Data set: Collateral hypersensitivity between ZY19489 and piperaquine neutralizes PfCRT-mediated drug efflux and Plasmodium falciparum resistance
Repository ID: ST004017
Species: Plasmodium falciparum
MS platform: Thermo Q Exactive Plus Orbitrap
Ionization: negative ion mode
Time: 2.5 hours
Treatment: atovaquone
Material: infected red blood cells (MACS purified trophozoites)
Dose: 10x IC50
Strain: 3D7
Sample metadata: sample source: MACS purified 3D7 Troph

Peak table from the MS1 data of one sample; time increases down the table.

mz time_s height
418.277 1091 6.3e4
351.266 1091 4.4e5
339.182 1091 1.8e5
511.413 1091 1.5e5
584.539 1091 1.3e5
591.510 1091 1.3e5
404.301 1091 1.2e5
353.050 1091 1.1e5
568.508 1091 1.1e5
543.439 1091 8.8e4
459.293 1091 8.3e4
527.408 1091 8.0e4
526.460 1091 6.4e4
499.450 1091 5.3e4
443.387 1092 2.2e5
321.154 1092 1.3e5
514.460 1092 1.0e5
399.204 1092 8.3e4
541.351 1092 8.3e4
482.207 1092 8.2e4
330.266 1092 7.6e4
317.209 1093 2.6e5
527.444 1093 2.5e5
404.228 1093 2.2e5
485.361 1093 1.2e5
403.232 1093 1.1e5
541.387 1093 1.0e5
653.561 1093 1.0e5
278.154 1093 7.1e4
320.158 1093 6.6e4
289.214 1093 3.2e5
347.205 1093 2.8e5
347.169 1093 2.8e5
485.325 1093 1.8e5
257.188 1093 1.4e5
352.248 1093 8.9e4
284.312 1093 8.3e4
355.225 1093 8.1e4
255.125 1093 7.2e4
284.247 1093 6.4e4
